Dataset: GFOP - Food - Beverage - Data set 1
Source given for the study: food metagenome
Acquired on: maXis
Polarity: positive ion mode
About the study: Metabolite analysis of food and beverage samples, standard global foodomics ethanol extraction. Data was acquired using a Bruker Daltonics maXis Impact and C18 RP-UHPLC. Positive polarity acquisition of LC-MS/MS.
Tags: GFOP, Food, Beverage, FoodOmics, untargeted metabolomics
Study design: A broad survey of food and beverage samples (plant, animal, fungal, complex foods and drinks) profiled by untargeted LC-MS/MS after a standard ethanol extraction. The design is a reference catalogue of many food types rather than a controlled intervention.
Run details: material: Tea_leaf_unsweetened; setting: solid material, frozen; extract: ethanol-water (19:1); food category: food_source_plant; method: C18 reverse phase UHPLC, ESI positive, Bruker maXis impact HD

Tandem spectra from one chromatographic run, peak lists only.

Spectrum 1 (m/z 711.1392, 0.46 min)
m/z  intensity
349.0533  42
367.0635  1000
368.0665  177
369.0656  49
622.0270  175

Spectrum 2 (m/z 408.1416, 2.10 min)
m/z  intensity
138.0652  46
144.0366  112
149.0827  54
153.0423  168
166.0450  129
175.0493  120
194.0763  71
195.0597  44
195.0860  104
196.0468  38
201.0725  37
204.0621  127
210.0747  98
217.0693  710
223.0681  92
232.0714  873
232.2871  37
233.0741  37
234.0671  30
235.0798  232
241.0754  1000
242.0784  74
243.0717  27
269.0399  38
269.0595  54
273.0499  72
287.0667  98
320.1046  390

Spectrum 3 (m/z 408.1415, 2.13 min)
m/z  intensity
122.0423  37
135.0321  29
138.0654  59
144.0360  134
149.0805  47
153.0419  106
166.0450  161
175.0486  123
194.0786  107
195.0585  65
195.0875  134
196.0473  32
201.0702  35
204.0621  198
210.0760  94
217.0694  769
218.0716  38
223.0665  106
232.0717  1000
235.0792  178
241.0769  967
242.0801  50
255.0386  34
269.0564  71
273.0486  81
287.0640  131
320.1057  333
321.1104  30

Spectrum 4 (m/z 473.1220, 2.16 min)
m/z  intensity
84.9598  282
102.9664  70
120.9805  35
138.9907  33
195.0882  105
232.0706  42
279.0429  112
287.0674  32
297.0513  486
298.0546  150
301.0685  39
315.0613  1000
316.0629  103

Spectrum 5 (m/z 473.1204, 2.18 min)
m/z  intensity
84.9591  491
102.9690  79
120.9799  65
195.0868  107
232.0742  47
279.0417  139
283.0634  46
297.0512  580
298.0565  56
315.0618  1000
316.0651  178

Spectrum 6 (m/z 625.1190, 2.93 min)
m/z  intensity
393.9708  24
455.9875  21
475.9933  26
477.9898  49
540.0058  122
541.0089  20
558.0164  41
622.0293  1000
623.0323  209

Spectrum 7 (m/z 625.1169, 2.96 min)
m/z  intensity
393.9721  22
475.9926  22
477.9894  40
540.0056  104
558.0157  32
622.0287  1000
623.0322  187

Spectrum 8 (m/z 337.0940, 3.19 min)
m/z  intensity
119.0465  119
139.0388  54
147.0439  1000
148.0489  66
185.0367  61

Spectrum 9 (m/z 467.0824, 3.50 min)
m/z  intensity
137.0247  110
139.0377  50
153.0186  1000
154.0215  170

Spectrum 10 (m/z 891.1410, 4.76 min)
m/z  intensity
139.0370  237
153.0207  77
333.0649  59
693.1124  50
721.1192  105
722.1169  81
753.1007  182
754.1178  138
755.1021  56
891.1395  1000

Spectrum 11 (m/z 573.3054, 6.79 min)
m/z  intensity
123.1203  53
155.0110  122
313.2756  1000
314.2747  204

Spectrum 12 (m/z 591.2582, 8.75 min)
m/z  intensity
487.2527  48
505.2249  42
531.2382  72
532.2422  72
533.2579  205
534.2589  101
564.2396  36
589.2422  42
591.2593  1000

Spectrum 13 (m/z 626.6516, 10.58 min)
m/z  intensity
190.9011  31
394.9719  31
456.9904  41
476.9953  38
477.9846  34
478.9963  50
540.0061  40
541.0085  164
542.0115  48
559.0208  51
622.0298  35
623.0308  1000
624.0356  526
625.0338  85

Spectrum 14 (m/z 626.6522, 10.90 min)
m/z  intensity
190.9010  51
393.9748  21
413.9768  21
415.9729  31
477.9985  37
478.9928  48
479.9876  26
540.0094  35
541.0089  138
542.0124  66
559.0238  59
560.0256  35
622.0313  36
623.0318  1000
624.0331  594
625.0430  78

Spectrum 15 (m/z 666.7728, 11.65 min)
m/z  intensity
135.0031  73
417.2451  53
475.2814  50
649.4058  58
651.4429  80
651.7709  79
652.4409  71
666.7700  1000

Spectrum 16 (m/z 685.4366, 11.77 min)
m/z  intensity
683.4445  35
685.4361  1000

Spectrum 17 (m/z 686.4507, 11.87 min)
m/z  intensity
135.0044  44
510.8255  38
670.7758  81
671.1215  105
671.4339  48
671.7786  35
684.4302  45
686.4481  1000

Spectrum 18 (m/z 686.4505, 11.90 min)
m/z  intensity
423.7706  33
510.3193  33
591.3828  30
670.7695  56
671.1111  94
671.7746  30
683.4222  35
686.4506  1000

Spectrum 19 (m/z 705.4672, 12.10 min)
m/z  intensity
423.2668  64
452.2909  68
533.3261  60
705.4642  1000

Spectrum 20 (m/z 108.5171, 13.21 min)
m/z  intensity
57.9352  891
78.9976  520
88.0048  728
90.9465  683
92.9469  772
97.0090  916
99.9486  960
101.9477  599
102.9543  777
106.0149  1000
